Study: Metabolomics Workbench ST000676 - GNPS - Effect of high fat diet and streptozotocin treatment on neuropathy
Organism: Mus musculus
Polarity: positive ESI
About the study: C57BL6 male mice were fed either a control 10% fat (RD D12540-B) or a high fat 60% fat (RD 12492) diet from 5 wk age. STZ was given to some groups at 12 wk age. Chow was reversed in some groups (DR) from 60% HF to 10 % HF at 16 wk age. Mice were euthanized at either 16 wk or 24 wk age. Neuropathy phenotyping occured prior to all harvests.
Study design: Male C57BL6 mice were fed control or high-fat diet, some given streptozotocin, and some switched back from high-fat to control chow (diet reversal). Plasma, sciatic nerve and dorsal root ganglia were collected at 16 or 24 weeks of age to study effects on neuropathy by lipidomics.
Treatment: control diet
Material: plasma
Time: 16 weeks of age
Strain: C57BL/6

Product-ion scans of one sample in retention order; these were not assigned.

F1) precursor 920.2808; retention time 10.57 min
615.8958  100.0 | 614.8980  77.2 | 613.8946  28.2 | 88.1125  13.2 | 577.5200  7.7 | 903.3784  5.1 | 575.5060  4.8 | 616.9114  4.3 | 903.3399  3.2 | 612.8878  2.6 | 624.4888  1.9

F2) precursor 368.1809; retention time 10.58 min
88.1114  100.0 | 89.1148  47.4 | 90.1188  8.9 | 323.3120  6.5 | 351.2341  5.6 | 102.1309  3.5 | 199.9651  3.0 | 281.0968  2.9 | 161.1242  2.7 | 102.0951  2.2 | 134.1033  2.0 | 203.0445  1.8 | 135.1144  1.5 | 159.1132  1.1

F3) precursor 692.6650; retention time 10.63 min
370.3563  100.0 | 371.3598  71.2 | 369.3529  50.7 | 675.6049  4.4 | 161.1317  2.4 | 147.1163  2.4 | 244.2142  2.1 | 243.2100  1.9 | 162.1350  1.8 | 135.1157  1.7 | 259.2414  1.4 | 288.2771  1.4 | 175.1478  1.4 | 148.1192  1.4 | 149.1305  1.3 | 234.2291  1.3 | 260.2451  1.2 | 233.2265  1.2 | 258.2305  1.1 | 136.1192  1.0

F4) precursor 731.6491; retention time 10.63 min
731.6501  100.0 | 59.0622  16.4 | 385.3739  15.1 | 384.3770  13.3 | 370.3642  4.7 | 386.3761  3.6 | 383.3681  3.4 | 713.4545  1.2 | 147.1102  1.1 | 194.1933  1.0 | 370.3430  0.9 | 302.2964  0.8 | 258.2327  0.7 | 191.1752  0.6 | 136.1210  0.5

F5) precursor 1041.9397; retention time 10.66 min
1041.9390  100.0 | 369.3526  28.5 | 673.5975  7.2 | 959.7956  2.3 | 883.7601  2.1 | 881.7519  1.4 | 671.5818  1.3 | 907.7958  1.3 | 753.6575  1.1 | 183.0765  0.9 | 983.8034  0.9 | 737.6947  0.9 | 882.7809  0.9 | 653.5715  0.8 | 883.7926  0.8 | 577.5203  0.7 | 679.5898  0.7 | 959.7502  0.7 | 157.0934  0.6 | 882.7393  0.6 | 625.5341  0.6 | 881.8024  0.6 | 165.1655  0.6 | 629.5643  0.5 | 907.7656  0.5 | 631.5659  0.5

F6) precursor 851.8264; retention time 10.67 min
578.5248  100.0 | 577.5222  49.6 | 552.5087  41.1 | 551.5065  23.2 | 550.4946  2.5 | 580.5396  2.3 | 834.7674  1.8 | 549.4880  1.2 | 579.5300  1.1 | 239.2376  1.0

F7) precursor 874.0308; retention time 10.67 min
575.5067  100.0 | 601.5150  61.5 | 576.5113  56.8 | 577.5257  30.8 | 602.5314  28.3 | 600.5115  22.6 | 578.5311  21.0 | 574.4921  19.2 | 599.5004  16.0 | 573.4990  15.0 | 856.7870  13.9 | 857.7744  11.8 | 601.5532  11.5 | 856.7515  11.3 | 603.5331  10.1 | 577.5044  9.5 | 856.7175  8.8 | 600.4802  6.6 | 603.5654  5.9 | 857.7964  5.7 | 551.5033  5.3 | 786.5791  5.0 | 552.5360  4.5 | 265.2639  3.9 | 261.2244  3.9 | 857.7328  3.7 | 786.6235  3.6 | 603.5055  3.6

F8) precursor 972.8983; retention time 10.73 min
972.8969  100.0 | 88.1121  11.5 | 969.7592  0.6

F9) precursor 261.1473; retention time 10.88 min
98.9772  100.0 | 242.9721  80.0 | 121.1028  56.5 | 159.0368  48.6 | 149.1323  47.1 | 158.9969  38.9 | 156.9868  19.3 | 123.1148  17.1 | 100.9760  15.5 | 95.0782  15.0 | 81.0777  13.9 | 107.0900  10.6 | 93.0727  5.0

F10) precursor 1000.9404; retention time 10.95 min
1000.9326  100.0 | 88.1117  10.2 | 643.5143  3.7 | 642.5143  3.1 | 919.6169  2.7 | 579.5370  2.5 | 866.8121  2.5 | 866.8487  2.3 | 644.5195  2.1 | 873.7796  1.7 | 866.7944  1.6 | 940.7073  1.4 | 689.6714  1.2 | 369.3519  1.2 | 575.4933  1.0 | 899.7898  0.9 | 940.6786  0.8 | 627.5347  0.8 | 942.8138  0.7 | 871.7621  0.7 | 603.5127  0.6 | 899.8810  0.5

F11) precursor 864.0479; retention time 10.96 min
564.5442  100.0 | 563.5387  51.5 | 604.5406  17.1 | 590.5598  15.5 | 846.8097  14.8 | 589.5679  8.3 | 566.5552  6.1 | 565.5421  5.2 | 603.5424  5.1 | 578.5262  4.3 | 592.5554  3.2 | 618.5889  3.0 | 592.5908  2.6 | 536.5240  2.0 | 591.5823  1.9 | 562.5333  1.7 | 535.5116  1.7 | 577.5342  1.6 | 591.5574  1.5 | 576.5020  1.5 | 589.5170  1.4 | 576.5258  1.4 | 562.7276  1.2

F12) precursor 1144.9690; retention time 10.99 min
866.8253  100.0 | 1144.9775  34.6 | 579.5351  31.6 | 1049.6464  7.7 | 1109.7621  6.3 | 1079.6982  6.2 | 935.5779  6.2 | 995.6754  5.5 | 1049.6869  5.1 | 935.5516  3.4 | 961.8130  3.1 | 965.6293  2.7 | 953.5729  2.5 | 947.5962  2.2 | 1049.5847  2.0 | 977.6514  1.9 | 1007.5829  1.6 | 1007.6193  1.6 | 1127.7942  1.5 | 279.1017  1.4 | 1084.8427  1.3 | 1128.1948  1.0 | 1127.7299  1.0 | 1127.7540  1.0 | 1097.7168  1.0
